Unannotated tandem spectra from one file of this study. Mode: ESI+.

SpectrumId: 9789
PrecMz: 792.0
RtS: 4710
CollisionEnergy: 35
mz_array: [485.4, 486.5, 666.3, 684.6, 709.3, 717.3, 719.0, 773.6, 774.7, 776.4, 777.4, 779.4, 780.0, 782.4]
intensity_array: [47.1, 43.8, 52.1, 41.7, 35.2, 31.4, 39.5, 100.0, 45.5, 76.1, 37.1, 47.6, 81.6, 42.9]

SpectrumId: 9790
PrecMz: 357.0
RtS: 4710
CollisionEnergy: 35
mz_array: [285.1, 286.2, 287.0, 301.0, 313.0, 329.9, 330.8, 333.7, 338.2, 339.1, 347.7, 351.7, 353.7, 356.8]
intensity_array: [14.6, 24.8, 27.7, 16.1, 17.2, 15.9, 15.4, 15.0, 37.5, 29.7, 28.8, 16.1, 17.7, 100.0]

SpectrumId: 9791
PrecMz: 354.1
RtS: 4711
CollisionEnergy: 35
mz_array: [281.9, 283.0, 309.9, 310.9, 313.0, 325.8, 326.9, 327.8, 328.9, 335.5, 336.3, 344.7, 350.7, 354.0]
intensity_array: [41.2, 40.4, 57.0, 55.9, 40.0, 56.7, 61.9, 42.1, 65.0, 79.7, 57.1, 86.8, 43.3, 100.0]

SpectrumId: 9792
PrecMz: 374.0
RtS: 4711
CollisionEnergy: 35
mz_array: [313.2, 316.0, 330.0, 331.0, 350.7, 355.4, 356.3, 363.8, 365.0, 367.1, 367.9, 370.5, 372.0, 374.1]
intensity_array: [55.0, 60.5, 85.6, 65.8, 71.7, 100.0, 59.1, 75.7, 85.3, 60.2, 57.4, 83.1, 49.7, 74.1]

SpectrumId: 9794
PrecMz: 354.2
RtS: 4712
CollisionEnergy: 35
mz_array: [282.1, 310.1, 310.9, 313.1, 326.8, 327.8, 328.7, 330.7, 336.2, 342.8, 344.0, 345.0, 351.3, 353.8]
intensity_array: [42.9, 100.0, 76.3, 67.8, 73.0, 37.2, 63.8, 41.5, 41.9, 30.6, 31.9, 95.3, 31.3, 84.8]

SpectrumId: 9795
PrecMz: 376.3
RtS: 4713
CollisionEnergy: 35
mz_array: [247.0, 249.9, 264.7, 321.0, 332.0, 332.9, 348.9, 350.0, 358.2, 365.6, 366.8, 367.8, 370.0, 373.7]
intensity_array: [26.6, 15.2, 14.9, 22.0, 100.0, 45.5, 24.1, 26.6, 40.1, 17.2, 18.8, 15.5, 13.7, 19.3]

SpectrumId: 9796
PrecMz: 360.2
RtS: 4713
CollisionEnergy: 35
mz_array: [315.9, 316.8, 318.1, 334.7, 337.0, 337.9, 342.1, 343.0, 347.7, 351.2, 355.0, 355.9, 356.9, 359.9]
intensity_array: [64.3, 62.3, 34.2, 31.4, 44.2, 73.3, 66.9, 39.1, 25.8, 57.0, 31.5, 32.9, 48.4, 100.0]

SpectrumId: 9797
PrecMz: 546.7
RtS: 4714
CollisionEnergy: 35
mz_array: [322.7, 331.3, 355.2, 384.5, 434.1, 434.8, 439.6, 475.3, 502.1, 528.3, 529.2, 534.8, 541.2, 542.2]
intensity_array: [30.6, 50.8, 41.9, 70.8, 87.7, 37.4, 66.0, 100.0, 34.2, 47.1, 42.9, 28.1, 84.7, 77.1]

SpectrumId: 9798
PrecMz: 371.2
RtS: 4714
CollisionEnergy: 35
mz_array: [300.0, 311.2, 335.9, 342.7, 344.6, 347.8, 352.4, 353.2, 355.2, 356.4, 360.9, 362.1, 365.8, 371.0]
intensity_array: [39.1, 41.2, 40.7, 49.5, 51.2, 75.0, 100.0, 93.8, 51.5, 41.3, 38.2, 57.7, 38.4, 91.1]

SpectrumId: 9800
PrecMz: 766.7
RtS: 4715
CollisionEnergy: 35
mz_array: [681.4, 693.7, 703.1, 704.1, 722.5, 746.4, 748.5, 749.6, 750.4, 751.5, 752.7, 754.1, 755.0, 757.3]
intensity_array: [17.2, 14.2, 13.8, 15.2, 100.0, 23.2, 55.8, 31.5, 34.9, 42.6, 49.5, 49.9, 39.8, 35.0]

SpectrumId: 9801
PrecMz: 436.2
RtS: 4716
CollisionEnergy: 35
mz_array: [191.1, 332.9, 345.8, 346.8, 358.2, 363.9, 365.0, 391.9, 393.0, 400.3, 418.3, 419.4, 426.1, 427.3]
intensity_array: [70.0, 18.5, 36.1, 45.7, 53.0, 20.1, 18.4, 35.4, 29.8, 100.0, 41.9, 24.8, 18.4, 42.8]

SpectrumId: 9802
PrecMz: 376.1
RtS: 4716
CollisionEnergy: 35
mz_array: [246.9, 304.2, 313.0, 330.9, 331.9, 333.0, 335.4, 338.9, 347.6, 349.7, 357.3, 358.4, 364.0, 366.9]
intensity_array: [17.0, 15.8, 15.1, 25.7, 100.0, 48.5, 15.6, 18.0, 21.0, 28.3, 33.8, 58.8, 21.7, 22.4]

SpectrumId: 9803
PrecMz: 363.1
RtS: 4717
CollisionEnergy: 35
mz_array: [290.9, 317.8, 318.8, 319.7, 321.9, 336.6, 344.4, 345.1, 346.1, 352.7, 353.8, 355.0, 357.6, 363.1]
intensity_array: [16.5, 20.8, 100.0, 53.4, 15.3, 30.3, 19.6, 17.1, 16.0, 15.1, 19.0, 11.9, 13.7, 22.4]

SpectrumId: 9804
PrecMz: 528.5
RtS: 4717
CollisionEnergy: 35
mz_array: [341.3, 342.4, 463.8, 483.2, 484.4, 485.7, 509.6, 510.9, 512.3, 514.1, 516.9, 519.1, 519.7, 528.9]
intensity_array: [100.0, 15.6, 20.1, 16.7, 21.2, 20.3, 27.3, 73.3, 18.2, 17.5, 32.2, 51.1, 18.4, 16.8]

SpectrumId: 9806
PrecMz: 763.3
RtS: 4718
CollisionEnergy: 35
mz_array: [597.6, 605.9, 606.6, 645.1, 648.7, 653.8, 654.6, 719.6, 742.1, 745.1, 747.6, 748.4, 750.8, 753.7]
intensity_array: [18.9, 16.2, 23.2, 17.9, 7.6, 41.2, 10.6, 8.0, 10.0, 15.7, 9.0, 13.9, 100.0, 12.0]

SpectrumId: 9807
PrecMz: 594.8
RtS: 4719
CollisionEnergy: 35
mz_array: [467.2, 513.2, 520.5, 521.6, 529.8, 576.3, 577.4, 578.3, 579.5, 582.0, 583.6, 585.6, 588.3, 595.0]
intensity_array: [20.8, 21.1, 21.5, 20.3, 24.1, 95.2, 36.6, 20.3, 59.6, 55.9, 68.8, 100.0, 21.2, 26.5]

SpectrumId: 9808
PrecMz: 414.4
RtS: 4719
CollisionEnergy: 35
mz_array: [326.0, 345.1, 357.9, 369.6, 370.8, 372.7, 385.7, 387.8, 388.7, 390.7, 395.2, 396.3, 397.2, 405.0]
intensity_array: [12.2, 12.9, 23.3, 35.4, 54.7, 17.8, 11.0, 13.2, 21.4, 24.0, 13.8, 100.0, 15.3, 17.9]

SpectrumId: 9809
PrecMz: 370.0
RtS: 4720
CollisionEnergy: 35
mz_array: [299.9, 310.0, 314.2, 325.1, 325.9, 327.0, 335.2, 351.3, 352.2, 357.5, 360.6, 363.5, 366.8, 369.9]
intensity_array: [32.3, 37.4, 37.3, 25.5, 47.0, 27.3, 24.1, 100.0, 60.9, 26.3, 55.9, 79.2, 23.1, 59.3]

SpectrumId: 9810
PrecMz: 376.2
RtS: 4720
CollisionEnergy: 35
mz_array: [304.0, 331.4, 332.1, 333.0, 338.4, 349.1, 349.9, 357.6, 358.4, 364.7, 366.3, 370.1, 371.1, 375.8]
intensity_array: [30.6, 68.3, 100.0, 61.0, 30.9, 63.0, 32.7, 33.1, 39.5, 29.6, 31.2, 37.1, 31.0, 96.8]

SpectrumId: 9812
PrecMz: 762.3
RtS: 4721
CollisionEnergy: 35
mz_array: [597.0, 605.9, 639.6, 653.4, 717.2, 741.6, 743.3, 744.3, 745.2, 746.2, 747.4, 750.2, 752.5, 753.2]
intensity_array: [37.7, 29.2, 14.0, 38.8, 14.6, 20.5, 26.7, 35.1, 18.5, 20.3, 39.4, 100.0, 36.4, 19.9]

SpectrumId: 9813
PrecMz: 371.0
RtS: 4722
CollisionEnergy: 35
mz_array: [307.4, 315.0, 319.3, 326.7, 328.8, 344.8, 347.9, 352.3, 353.2, 355.9, 361.8, 366.0, 367.7, 371.0]
intensity_array: [23.1, 25.5, 29.8, 62.3, 31.9, 42.6, 33.1, 67.6, 40.5, 39.6, 51.9, 29.3, 36.0, 100.0]

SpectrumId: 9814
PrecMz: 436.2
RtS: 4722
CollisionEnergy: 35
mz_array: [191.0, 345.9, 347.0, 358.3, 363.9, 364.9, 391.7, 392.7, 394.8, 400.4, 418.1, 421.9, 427.3, 427.9]
intensity_array: [44.8, 32.0, 38.4, 46.9, 19.4, 21.1, 23.8, 24.5, 19.1, 100.0, 53.4, 16.1, 30.4, 19.5]

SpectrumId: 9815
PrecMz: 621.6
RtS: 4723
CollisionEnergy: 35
mz_array: [494.2, 540.7, 563.1, 577.3, 578.0, 602.0, 603.1, 604.4, 606.0, 606.8, 609.4, 610.5, 611.4, 612.1]
intensity_array: [44.0, 37.1, 47.2, 44.8, 39.6, 54.2, 55.8, 100.0, 63.1, 37.0, 97.6, 52.5, 40.7, 43.1]

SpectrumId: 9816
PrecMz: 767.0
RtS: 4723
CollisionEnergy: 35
mz_array: [596.8, 605.8, 653.2, 654.1, 722.6, 746.6, 748.4, 749.4, 750.8, 752.8, 753.5, 754.4, 755.0, 757.4]
intensity_array: [28.4, 31.8, 34.7, 26.1, 36.7, 28.8, 32.6, 51.6, 44.7, 36.6, 42.5, 39.2, 100.0, 26.6]

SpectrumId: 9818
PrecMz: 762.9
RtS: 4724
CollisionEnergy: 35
mz_array: [588.7, 597.1, 606.2, 644.9, 648.8, 653.4, 654.1, 719.2, 741.8, 744.8, 747.7, 750.4, 751.0, 753.4]
intensity_array: [22.1, 64.2, 90.1, 42.4, 22.0, 67.6, 58.0, 24.0, 63.1, 30.7, 28.8, 98.8, 100.0, 29.1]

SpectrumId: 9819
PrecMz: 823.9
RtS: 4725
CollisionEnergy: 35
mz_array: [278.0, 377.2, 677.0, 698.5, 707.2, 731.4, 732.0, 756.4, 757.3, 804.6, 806.6, 808.7, 812.8, 813.9]
intensity_array: [14.4, 10.5, 5.6, 100.0, 13.5, 27.7, 11.5, 5.8, 8.1, 4.3, 4.5, 6.5, 12.2, 14.1]

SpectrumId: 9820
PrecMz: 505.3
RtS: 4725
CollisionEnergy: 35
mz_array: [362.7, 429.7, 431.4, 434.1, 447.3, 461.3, 478.3, 486.7, 487.6, 488.4, 489.9, 495.5, 496.7, 505.4]
intensity_array: [34.3, 19.6, 13.1, 13.2, 28.8, 17.0, 19.4, 55.1, 100.0, 32.7, 26.0, 19.8, 51.5, 14.0]

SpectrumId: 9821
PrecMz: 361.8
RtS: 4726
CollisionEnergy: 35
mz_array: [289.9, 297.4, 304.1, 317.0, 317.9, 319.0, 335.6, 336.7, 344.2, 352.3, 352.9, 356.7, 359.0, 361.7]
intensity_array: [21.8, 17.9, 18.4, 49.7, 100.0, 58.8, 40.5, 19.8, 34.7, 26.0, 19.7, 25.5, 22.2, 80.5]

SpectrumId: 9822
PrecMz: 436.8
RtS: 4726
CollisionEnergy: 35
mz_array: [191.1, 192.1, 324.6, 359.3, 377.9, 393.2, 394.2, 400.5, 401.4, 418.4, 419.3, 420.4, 425.4, 428.0]
intensity_array: [29.0, 14.3, 15.1, 19.4, 18.0, 14.9, 16.7, 100.0, 15.4, 24.3, 48.4, 22.6, 16.1, 18.1]

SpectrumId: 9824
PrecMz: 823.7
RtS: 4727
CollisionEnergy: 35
mz_array: [278.0, 377.1, 676.9, 692.3, 698.4, 699.3, 707.2, 731.4, 756.8, 804.4, 805.6, 810.0, 811.8, 813.2]
intensity_array: [9.6, 8.6, 2.8, 3.2, 100.0, 3.3, 10.9, 36.1, 9.1, 3.6, 3.5, 2.7, 2.9, 10.6]

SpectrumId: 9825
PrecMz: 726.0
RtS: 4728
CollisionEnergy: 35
mz_array: [661.5, 662.4, 665.8, 681.1, 706.2, 707.6, 708.5, 709.2, 710.3, 711.4, 712.7, 713.6, 714.5, 715.4]
intensity_array: [66.0, 26.4, 23.6, 31.8, 31.2, 100.0, 52.1, 56.4, 97.7, 95.1, 45.3, 60.6, 46.1, 32.8]

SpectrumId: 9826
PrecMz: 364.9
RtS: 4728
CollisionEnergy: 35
mz_array: [294.1, 306.5, 307.3, 320.0, 320.8, 321.9, 323.3, 338.7, 341.2, 346.3, 347.1, 354.9, 355.9, 364.9]
intensity_array: [25.8, 29.9, 35.4, 37.8, 95.9, 49.8, 49.5, 37.0, 28.0, 100.0, 46.9, 28.0, 30.7, 37.0]

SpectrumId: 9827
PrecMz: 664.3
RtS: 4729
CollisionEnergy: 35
mz_array: [545.4, 619.5, 623.1, 644.4, 645.7, 646.5, 647.7, 648.5, 649.2, 650.1, 651.9, 652.6, 653.3, 655.1]
intensity_array: [31.9, 43.3, 31.0, 67.2, 54.3, 88.4, 67.3, 100.0, 66.1, 30.5, 61.4, 48.6, 50.6, 81.7]

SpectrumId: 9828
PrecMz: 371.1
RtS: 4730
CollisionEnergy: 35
mz_array: [297.1, 314.1, 315.1, 327.1, 328.0, 343.0, 345.2, 352.6, 355.2, 359.0, 362.3, 366.0, 368.2, 370.7]
intensity_array: [32.1, 29.9, 25.4, 36.8, 41.3, 38.6, 35.8, 77.0, 26.5, 27.5, 47.1, 28.5, 25.4, 100.0]

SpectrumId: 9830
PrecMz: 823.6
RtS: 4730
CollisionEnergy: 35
mz_array: [278.0, 377.2, 676.9, 692.6, 698.4, 699.1, 707.0, 707.6, 731.4, 756.8, 805.5, 808.6, 812.1, 813.2]
intensity_array: [14.4, 9.7, 2.8, 5.0, 100.0, 2.9, 10.2, 4.3, 41.9, 11.7, 4.9, 2.7, 2.7, 13.0]

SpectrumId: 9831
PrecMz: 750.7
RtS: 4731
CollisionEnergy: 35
mz_array: [353.2, 354.2, 422.1, 467.2, 468.2, 475.4, 485.3, 565.4, 621.9, 661.5, 665.6, 732.2, 733.1, 738.9]
intensity_array: [24.3, 22.2, 23.5, 37.4, 24.3, 59.3, 54.9, 46.2, 27.0, 63.6, 100.0, 21.6, 33.4, 22.8]

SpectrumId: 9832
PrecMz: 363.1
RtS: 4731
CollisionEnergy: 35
mz_array: [290.8, 306.3, 317.8, 318.8, 319.9, 334.9, 335.9, 336.9, 337.7, 339.7, 344.4, 345.3, 352.7, 362.9]
intensity_array: [17.1, 13.4, 42.8, 100.0, 58.7, 28.9, 15.5, 36.3, 13.1, 21.3, 23.3, 25.3, 19.3, 34.6]

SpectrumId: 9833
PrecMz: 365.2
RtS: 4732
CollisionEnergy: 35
mz_array: [290.9, 294.0, 294.8, 320.1, 320.9, 321.9, 338.7, 339.6, 346.5, 347.2, 353.1, 361.2, 362.3, 365.2]
intensity_array: [27.5, 30.9, 30.2, 26.4, 100.0, 72.2, 34.3, 26.5, 58.2, 87.1, 34.2, 26.8, 30.7, 32.0]

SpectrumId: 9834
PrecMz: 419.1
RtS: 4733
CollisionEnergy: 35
mz_array: [313.6, 329.9, 358.1, 374.6, 375.3, 376.3, 377.6, 390.3, 392.9, 400.4, 401.4, 402.5, 409.7, 418.9]
intensity_array: [17.1, 20.4, 24.8, 43.2, 18.2, 35.7, 33.3, 19.0, 18.4, 62.7, 100.0, 23.6, 28.2, 36.2]

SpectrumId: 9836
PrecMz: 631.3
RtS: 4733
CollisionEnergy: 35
mz_array: [430.5, 459.5, 460.4, 471.9, 512.4, 540.8, 575.4, 589.1, 612.5, 613.3, 614.6, 616.2, 617.7, 621.9]
intensity_array: [35.5, 26.6, 26.6, 58.5, 45.2, 26.8, 28.9, 28.3, 100.0, 27.0, 42.2, 34.4, 49.0, 47.0]

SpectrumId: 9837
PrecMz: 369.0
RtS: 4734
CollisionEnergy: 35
mz_array: [198.9, 298.9, 325.2, 326.9, 341.1, 344.8, 350.3, 351.2, 357.1, 359.0, 360.1, 362.9, 366.1, 368.8]
intensity_array: [54.9, 27.5, 45.5, 40.1, 31.3, 34.5, 63.1, 65.3, 31.8, 42.5, 44.7, 29.1, 33.0, 100.0]

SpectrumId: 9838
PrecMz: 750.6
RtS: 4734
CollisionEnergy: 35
mz_array: [467.3, 468.4, 475.4, 485.3, 565.4, 621.9, 661.6, 665.5, 732.4, 733.2, 734.4, 735.2, 738.1, 739.1]
intensity_array: [44.2, 28.8, 56.0, 38.5, 44.5, 39.5, 45.0, 100.0, 29.1, 56.8, 30.4, 36.4, 51.6, 40.6]

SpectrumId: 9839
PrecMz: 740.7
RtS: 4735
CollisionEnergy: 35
mz_array: [550.4, 618.9, 647.7, 663.5, 677.3, 678.6, 696.8, 722.3, 723.0, 723.9, 725.3, 726.1, 726.9, 728.3]
intensity_array: [28.4, 23.8, 20.7, 41.5, 32.9, 28.8, 26.9, 60.6, 81.2, 55.8, 49.2, 35.9, 48.8, 100.0]

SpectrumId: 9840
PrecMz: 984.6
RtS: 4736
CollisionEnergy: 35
mz_array: [893.6, 902.1, 905.7, 911.9, 917.6, 918.5, 919.5, 940.0, 966.4, 967.4, 968.7, 969.6, 972.2, 973.3]
intensity_array: [6.9, 6.4, 7.1, 10.9, 11.2, 6.6, 5.8, 8.4, 43.4, 8.6, 17.9, 7.6, 100.0, 14.9]

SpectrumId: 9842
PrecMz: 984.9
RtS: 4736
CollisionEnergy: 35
mz_array: [893.0, 907.1, 909.0, 910.8, 912.7, 916.8, 918.3, 940.0, 940.9, 966.6, 967.4, 968.8, 969.7, 972.9]
intensity_array: [6.1, 5.6, 6.8, 5.2, 18.0, 9.0, 13.3, 15.5, 5.5, 11.5, 68.0, 5.4, 34.2, 100.0]

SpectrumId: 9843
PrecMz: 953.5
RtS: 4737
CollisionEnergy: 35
mz_array: [389.4, 488.7, 670.4, 834.1, 841.0, 878.8, 882.0, 890.0, 892.6, 934.1, 937.5, 938.1, 939.6, 941.3]
intensity_array: [100.0, 54.3, 46.8, 82.4, 47.0, 93.9, 69.9, 53.6, 42.8, 43.9, 45.1, 38.2, 41.9, 37.7]

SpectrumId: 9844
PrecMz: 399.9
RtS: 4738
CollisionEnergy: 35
mz_array: [343.7, 345.1, 355.2, 356.2, 357.1, 371.6, 373.9, 381.2, 382.0, 383.2, 384.3, 385.1, 390.2, 400.3]
intensity_array: [71.1, 51.8, 62.5, 82.5, 45.9, 52.0, 47.6, 83.3, 100.0, 46.3, 44.9, 53.1, 59.5, 45.4]

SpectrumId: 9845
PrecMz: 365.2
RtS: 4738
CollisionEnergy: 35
mz_array: [276.8, 290.9, 319.9, 320.9, 321.8, 323.0, 336.9, 338.0, 341.9, 346.4, 347.3, 356.1, 362.2, 365.0]
intensity_array: [27.0, 21.6, 23.4, 100.0, 55.7, 42.0, 37.7, 22.7, 25.0, 37.1, 75.2, 43.1, 31.7, 55.1]

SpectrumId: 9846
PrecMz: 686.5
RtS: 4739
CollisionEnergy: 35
mz_array: [288.2, 558.9, 604.0, 627.9, 643.4, 667.0, 668.3, 669.4, 672.4, 674.4, 675.2, 675.9, 676.7, 677.8]
intensity_array: [26.5, 27.2, 26.9, 28.7, 31.7, 35.0, 100.0, 26.8, 48.3, 77.1, 51.4, 27.6, 56.9, 37.5]

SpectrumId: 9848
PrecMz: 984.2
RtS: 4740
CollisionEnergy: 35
mz_array: [892.5, 902.8, 905.9, 906.9, 912.3, 916.2, 917.7, 939.5, 963.6, 966.5, 967.1, 969.0, 971.8, 972.4]
intensity_array: [6.7, 6.7, 6.0, 8.6, 11.8, 9.3, 20.3, 20.1, 6.6, 55.1, 27.1, 37.6, 22.1, 100.0]

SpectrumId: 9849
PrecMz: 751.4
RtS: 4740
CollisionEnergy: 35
mz_array: [353.2, 467.4, 468.3, 475.4, 485.3, 508.6, 565.5, 622.1, 661.5, 665.7, 733.4, 734.8, 738.2, 739.4]
intensity_array: [17.5, 30.3, 29.6, 46.7, 47.3, 19.2, 46.9, 26.6, 42.8, 100.0, 45.7, 19.7, 18.9, 20.9]

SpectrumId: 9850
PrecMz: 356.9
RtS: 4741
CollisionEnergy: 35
mz_array: [285.0, 285.9, 287.1, 300.0, 300.9, 312.9, 328.9, 333.8, 338.1, 339.1, 347.7, 353.8, 354.7, 356.7]
intensity_array: [35.0, 31.2, 25.6, 16.4, 15.8, 26.8, 26.0, 17.9, 32.2, 24.7, 22.2, 22.5, 23.9, 100.0]

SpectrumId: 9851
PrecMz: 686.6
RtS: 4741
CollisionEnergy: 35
mz_array: [288.2, 431.3, 627.1, 642.1, 644.5, 667.4, 668.4, 669.6, 670.5, 671.6, 674.4, 675.5, 677.0, 677.6]
intensity_array: [39.1, 40.7, 35.6, 48.9, 37.9, 39.2, 56.6, 33.3, 100.0, 41.1, 63.4, 53.3, 48.1, 34.8]

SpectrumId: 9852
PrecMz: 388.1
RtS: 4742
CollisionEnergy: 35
mz_array: [324.1, 344.2, 346.0, 361.7, 364.8, 369.2, 370.2, 372.9, 375.8, 377.4, 378.5, 379.2, 380.8, 385.2]
intensity_array: [26.2, 74.8, 26.2, 56.1, 25.1, 79.9, 100.0, 36.3, 23.6, 33.6, 23.0, 23.8, 23.7, 28.8]

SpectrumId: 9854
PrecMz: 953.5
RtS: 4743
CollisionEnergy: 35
mz_array: [389.2, 488.3, 834.3, 860.4, 871.0, 871.7, 874.9, 876.0, 890.2, 890.9, 892.5, 935.8, 937.3, 941.4]
intensity_array: [77.8, 52.5, 54.3, 76.1, 69.7, 69.6, 61.6, 48.3, 56.2, 75.1, 83.0, 100.0, 73.8, 49.2]

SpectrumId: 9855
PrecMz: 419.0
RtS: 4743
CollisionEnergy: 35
mz_array: [328.9, 329.8, 344.1, 358.0, 360.3, 374.2, 374.9, 376.3, 399.5, 400.4, 401.3, 402.4, 407.5, 418.8]
intensity_array: [34.1, 24.9, 16.9, 19.4, 18.3, 28.6, 33.3, 23.8, 21.3, 54.9, 100.0, 21.0, 25.5, 31.9]

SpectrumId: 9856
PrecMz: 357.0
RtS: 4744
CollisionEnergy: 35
mz_array: [286.3, 313.0, 315.1, 316.9, 333.4, 334.7, 337.5, 338.9, 345.3, 346.2, 347.0, 348.1, 353.0, 356.8]
intensity_array: [33.5, 29.2, 16.6, 16.2, 26.2, 22.0, 20.3, 63.4, 19.1, 17.5, 16.6, 17.7, 17.2, 100.0]

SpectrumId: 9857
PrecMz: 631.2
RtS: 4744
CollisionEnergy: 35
mz_array: [429.4, 430.3, 471.8, 484.3, 504.7, 512.3, 555.8, 572.5, 586.6, 589.4, 612.5, 613.5, 614.4, 621.7]
intensity_array: [44.1, 73.0, 34.0, 39.7, 35.4, 62.5, 43.5, 27.2, 34.8, 29.9, 100.0, 76.6, 49.0, 49.6]

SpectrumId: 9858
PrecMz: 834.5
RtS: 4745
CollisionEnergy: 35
mz_array: [746.4, 748.3, 752.4, 753.2, 758.8, 760.0, 761.4, 768.1, 770.1, 816.1, 816.8, 818.8, 819.8, 826.0]
intensity_array: [30.5, 25.1, 27.6, 28.7, 25.4, 68.5, 76.0, 100.0, 92.6, 44.6, 81.0, 51.9, 53.1, 23.4]

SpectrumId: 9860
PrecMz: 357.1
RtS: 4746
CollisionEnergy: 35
mz_array: [230.0, 286.9, 298.9, 313.1, 314.0, 329.0, 330.8, 333.7, 338.3, 339.0, 346.7, 347.4, 351.2, 356.8]
intensity_array: [15.7, 27.6, 20.2, 16.0, 19.8, 15.2, 18.2, 14.8, 22.9, 58.7, 21.8, 22.2, 22.7, 100.0]

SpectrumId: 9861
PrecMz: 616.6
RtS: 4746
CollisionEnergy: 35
mz_array: [470.3, 485.6, 504.7, 528.7, 551.5, 572.5, 573.8, 587.9, 598.3, 599.7, 602.2, 605.7, 606.8, 607.6]
intensity_array: [31.8, 39.4, 41.0, 31.7, 37.5, 43.3, 64.5, 48.2, 94.6, 64.5, 66.4, 100.0, 97.2, 58.2]

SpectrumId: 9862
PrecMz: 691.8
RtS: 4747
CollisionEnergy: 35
mz_array: [503.4, 522.3, 564.7, 607.9, 619.5, 626.9, 631.8, 673.4, 674.1, 675.4, 676.4, 679.3, 680.7, 681.8]
intensity_array: [77.9, 26.9, 35.6, 26.3, 32.2, 35.4, 32.5, 43.7, 53.9, 67.6, 67.6, 100.0, 67.5, 26.3]

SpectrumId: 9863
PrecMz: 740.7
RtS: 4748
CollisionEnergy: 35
mz_array: [550.4, 663.5, 678.2, 678.8, 680.1, 696.6, 720.8, 721.7, 722.6, 723.5, 724.9, 727.0, 728.2, 730.8]
intensity_array: [60.3, 60.0, 34.9, 46.9, 41.5, 39.4, 42.2, 57.1, 78.8, 49.8, 100.0, 61.1, 73.9, 37.6]

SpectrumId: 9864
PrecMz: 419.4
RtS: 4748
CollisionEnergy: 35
mz_array: [329.1, 330.0, 346.9, 355.3, 359.2, 363.1, 375.0, 375.9, 378.0, 392.5, 400.6, 401.3, 402.4, 410.1]
intensity_array: [20.1, 25.6, 26.3, 18.2, 27.4, 19.5, 25.6, 29.1, 31.6, 25.0, 22.1, 100.0, 59.4, 29.2]

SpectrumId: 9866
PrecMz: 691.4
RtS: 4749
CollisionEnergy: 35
mz_array: [503.3, 562.4, 600.2, 628.2, 632.2, 672.8, 673.6, 674.8, 675.9, 678.3, 679.2, 680.0, 681.8, 691.4]
intensity_array: [100.0, 32.8, 25.7, 34.2, 35.0, 32.2, 43.1, 57.1, 58.5, 62.2, 65.9, 27.9, 44.8, 28.7]

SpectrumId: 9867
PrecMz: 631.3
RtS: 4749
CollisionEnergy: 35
mz_array: [429.1, 430.3, 502.5, 512.1, 555.2, 612.6, 613.5, 614.4, 615.6, 616.3, 617.5, 619.0, 621.7, 622.3]
intensity_array: [50.4, 62.1, 43.2, 39.5, 42.7, 88.5, 69.3, 44.1, 51.1, 44.0, 62.9, 100.0, 72.2, 71.2]

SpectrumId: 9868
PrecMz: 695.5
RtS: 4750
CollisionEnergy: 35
mz_array: [473.5, 566.6, 588.6, 622.0, 631.3, 651.4, 675.8, 677.4, 678.9, 680.1, 683.0, 683.9, 685.2, 686.2]
intensity_array: [10.2, 9.3, 9.2, 6.4, 6.5, 9.5, 9.0, 20.0, 21.5, 13.4, 17.5, 10.5, 26.3, 100.0]

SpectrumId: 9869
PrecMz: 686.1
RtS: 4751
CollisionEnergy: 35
mz_array: [429.1, 430.2, 572.7, 605.3, 627.6, 641.5, 642.9, 667.4, 668.3, 671.1, 673.5, 674.8, 676.0, 676.8]
intensity_array: [51.6, 52.0, 18.8, 17.4, 32.3, 26.6, 25.0, 100.0, 55.0, 19.3, 48.4, 21.6, 63.1, 30.1]

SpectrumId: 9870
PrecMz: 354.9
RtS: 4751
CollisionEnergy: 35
mz_array: [267.0, 281.9, 285.1, 297.8, 310.9, 313.1, 327.1, 328.6, 331.9, 336.4, 337.1, 342.8, 344.5, 355.0]
intensity_array: [24.7, 25.6, 100.0, 26.0, 57.9, 29.1, 51.2, 41.2, 50.0, 63.9, 39.7, 29.9, 68.6, 94.4]

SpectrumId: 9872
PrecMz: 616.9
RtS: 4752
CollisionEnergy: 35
mz_array: [445.5, 488.1, 489.4, 530.8, 544.4, 554.5, 598.3, 599.4, 600.3, 602.5, 604.9, 606.4, 607.7, 608.7]
intensity_array: [14.6, 18.4, 20.6, 18.9, 14.9, 25.2, 100.0, 64.5, 23.6, 19.8, 15.0, 17.3, 30.9, 21.9]

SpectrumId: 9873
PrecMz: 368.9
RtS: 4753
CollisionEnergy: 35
mz_array: [198.9, 310.2, 325.0, 328.0, 344.8, 345.8, 350.3, 351.2, 358.9, 360.0, 362.4, 363.7, 365.2, 368.9]
intensity_array: [24.9, 24.7, 74.5, 27.7, 37.3, 33.1, 53.4, 61.0, 29.0, 35.0, 31.3, 33.6, 29.5, 100.0]

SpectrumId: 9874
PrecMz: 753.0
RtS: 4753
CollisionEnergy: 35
mz_array: [669.2, 677.1, 689.0, 691.6, 708.8, 732.7, 734.8, 735.9, 737.0, 739.0, 740.6, 741.9, 743.4, 744.4]
intensity_array: [8.7, 6.9, 6.6, 9.1, 10.0, 21.0, 22.2, 32.0, 22.4, 100.0, 63.8, 8.9, 65.3, 8.0]

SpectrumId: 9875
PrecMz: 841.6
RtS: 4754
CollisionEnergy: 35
mz_array: [701.5, 707.6, 710.6, 716.3, 725.4, 733.5, 749.4, 757.5, 762.6, 767.0, 796.6, 821.3, 822.6, 826.2]
intensity_array: [11.2, 19.0, 13.6, 100.0, 10.6, 15.2, 26.1, 9.8, 9.8, 20.7, 9.8, 18.4, 30.0, 10.2]

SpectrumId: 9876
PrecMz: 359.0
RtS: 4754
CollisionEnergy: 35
mz_array: [299.0, 302.8, 314.0, 315.0, 317.9, 331.2, 333.7, 335.8, 340.2, 341.1, 347.4, 349.4, 350.5, 359.0]
intensity_array: [70.1, 65.4, 52.5, 54.8, 53.0, 34.7, 37.9, 80.9, 86.8, 91.7, 57.8, 70.0, 47.4, 100.0]

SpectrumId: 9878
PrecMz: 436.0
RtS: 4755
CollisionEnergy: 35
mz_array: [332.8, 345.9, 347.0, 358.4, 391.0, 392.0, 393.1, 400.3, 417.3, 418.2, 419.3, 420.7, 427.1, 428.5]
intensity_array: [34.7, 87.0, 34.9, 44.5, 42.8, 55.1, 35.0, 51.1, 51.2, 100.0, 38.8, 58.3, 39.6, 35.9]

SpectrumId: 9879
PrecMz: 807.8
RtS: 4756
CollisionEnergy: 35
mz_array: [257.0, 285.2, 354.2, 372.4, 467.3, 475.3, 599.3, 661.5, 734.7, 735.6, 789.5, 790.3, 791.2, 792.3]
intensity_array: [48.5, 58.7, 37.7, 27.4, 58.6, 53.9, 89.2, 57.0, 18.9, 22.2, 100.0, 28.5, 30.3, 46.6]

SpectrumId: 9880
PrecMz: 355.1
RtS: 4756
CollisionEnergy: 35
mz_array: [265.0, 283.7, 284.9, 310.7, 312.9, 326.7, 328.9, 331.9, 336.1, 337.2, 343.0, 344.8, 346.0, 354.8]
intensity_array: [17.4, 17.3, 100.0, 58.0, 18.5, 23.0, 33.3, 52.2, 20.2, 47.1, 23.3, 36.8, 25.1, 86.5]

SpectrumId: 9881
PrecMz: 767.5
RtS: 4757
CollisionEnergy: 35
mz_array: [518.5, 597.1, 606.0, 631.5, 639.7, 644.7, 648.4, 653.4, 654.1, 746.7, 749.3, 750.4, 751.9, 755.2]
intensity_array: [8.1, 31.8, 27.1, 11.7, 11.2, 9.8, 7.4, 38.7, 30.6, 15.1, 28.1, 9.2, 13.5, 100.0]

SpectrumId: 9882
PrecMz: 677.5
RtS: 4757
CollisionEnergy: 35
mz_array: [464.4, 549.0, 564.2, 605.4, 612.3, 616.9, 632.6, 659.2, 660.4, 663.0, 664.0, 664.9, 666.8, 668.4]
intensity_array: [25.2, 39.4, 28.5, 41.4, 30.5, 30.4, 39.0, 100.0, 63.7, 52.3, 32.6, 92.1, 82.0, 41.3]

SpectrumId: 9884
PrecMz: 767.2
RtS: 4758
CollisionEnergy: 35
mz_array: [596.7, 606.1, 648.6, 653.6, 746.4, 748.5, 749.5, 750.6, 751.6, 753.0, 753.8, 754.4, 755.1, 757.5]
intensity_array: [17.5, 30.2, 14.0, 50.0, 27.7, 14.7, 41.8, 22.3, 12.1, 35.8, 16.7, 14.4, 100.0, 26.8]

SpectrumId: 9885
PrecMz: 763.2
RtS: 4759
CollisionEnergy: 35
mz_array: [653.5, 688.1, 697.0, 719.4, 744.6, 745.6, 746.5, 747.7, 748.6, 749.9, 750.7, 751.5, 753.3, 754.3]
intensity_array: [32.2, 33.4, 51.6, 56.6, 65.9, 24.6, 22.4, 50.3, 38.3, 26.7, 100.0, 24.5, 27.9, 36.0]

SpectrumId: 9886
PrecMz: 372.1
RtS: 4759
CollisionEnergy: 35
mz_array: [301.9, 328.1, 343.5, 345.1, 346.2, 347.5, 349.7, 353.3, 354.5, 357.3, 362.9, 365.7, 367.0, 371.8]
intensity_array: [26.9, 37.0, 23.1, 25.4, 29.6, 29.5, 21.7, 68.7, 42.9, 22.5, 100.0, 23.0, 22.2, 77.6]

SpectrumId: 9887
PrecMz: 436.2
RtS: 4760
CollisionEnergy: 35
mz_array: [191.0, 332.8, 345.8, 346.8, 363.9, 380.5, 392.0, 400.3, 409.0, 410.4, 418.4, 419.3, 427.1, 427.8]
intensity_array: [41.5, 35.0, 46.6, 70.1, 68.8, 36.6, 86.3, 69.5, 35.0, 68.7, 100.0, 40.8, 44.8, 59.7]

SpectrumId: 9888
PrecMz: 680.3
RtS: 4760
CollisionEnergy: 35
mz_array: [550.2, 554.8, 600.6, 619.8, 635.9, 661.6, 662.4, 663.5, 665.0, 666.7, 667.6, 668.5, 669.6, 670.6]
intensity_array: [14.7, 14.2, 15.0, 17.1, 23.9, 71.8, 49.7, 22.4, 35.3, 47.9, 100.0, 37.0, 33.5, 73.2]

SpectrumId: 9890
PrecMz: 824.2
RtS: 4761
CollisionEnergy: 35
mz_array: [278.1, 279.0, 377.2, 677.2, 692.7, 698.5, 699.4, 707.2, 707.8, 731.7, 756.9, 804.4, 813.0, 813.8]
intensity_array: [15.7, 2.3, 11.7, 2.4, 4.5, 100.0, 5.4, 4.7, 5.9, 53.8, 10.0, 3.2, 8.4, 7.3]

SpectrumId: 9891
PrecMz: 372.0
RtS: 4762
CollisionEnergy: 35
mz_array: [308.5, 328.1, 329.6, 345.0, 351.0, 353.4, 354.2, 355.4, 360.1, 362.9, 364.0, 365.7, 366.8, 372.0]
intensity_array: [38.6, 61.0, 40.4, 48.5, 35.6, 88.4, 44.6, 37.7, 59.8, 81.5, 38.1, 42.4, 43.0, 100.0]

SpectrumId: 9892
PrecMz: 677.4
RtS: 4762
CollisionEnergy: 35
mz_array: [467.9, 532.6, 606.1, 616.2, 618.2, 619.7, 658.5, 659.8, 660.7, 662.1, 663.2, 664.9, 667.5, 668.7]
intensity_array: [28.1, 22.4, 27.2, 30.2, 55.6, 23.4, 100.0, 69.8, 46.9, 86.8, 86.8, 70.0, 59.2, 22.5]

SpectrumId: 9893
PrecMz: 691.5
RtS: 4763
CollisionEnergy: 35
mz_array: [503.3, 603.8, 623.9, 646.9, 647.7, 649.9, 671.8, 673.1, 675.2, 676.3, 678.8, 679.6, 680.5, 682.4]
intensity_array: [73.2, 28.0, 44.0, 42.8, 33.4, 51.7, 38.1, 83.6, 40.4, 43.6, 100.0, 54.5, 30.8, 36.1]

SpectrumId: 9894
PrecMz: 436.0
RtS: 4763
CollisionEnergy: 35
mz_array: [191.0, 346.0, 347.0, 358.3, 363.2, 377.1, 392.0, 393.0, 400.3, 417.6, 418.4, 419.4, 424.5, 427.1]
intensity_array: [45.3, 33.1, 37.0, 32.6, 28.1, 29.6, 30.6, 28.6, 42.4, 49.2, 100.0, 30.3, 31.8, 93.4]

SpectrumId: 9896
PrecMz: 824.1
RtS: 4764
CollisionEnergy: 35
mz_array: [278.1, 279.2, 377.2, 698.0, 698.7, 707.2, 708.1, 731.6, 756.9, 803.7, 804.5, 812.3, 813.3, 814.1]
intensity_array: [15.0, 2.7, 10.8, 3.3, 100.0, 9.5, 4.2, 43.2, 9.8, 3.1, 5.9, 2.7, 12.5, 3.4]

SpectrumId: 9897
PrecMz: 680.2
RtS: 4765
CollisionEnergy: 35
mz_array: [556.2, 613.1, 618.3, 622.6, 635.5, 661.4, 662.3, 663.2, 663.9, 665.3, 667.3, 668.1, 669.0, 670.3]
intensity_array: [21.0, 36.2, 19.6, 27.5, 47.6, 100.0, 71.0, 43.9, 56.6, 37.5, 73.4, 71.7, 30.3, 53.6]
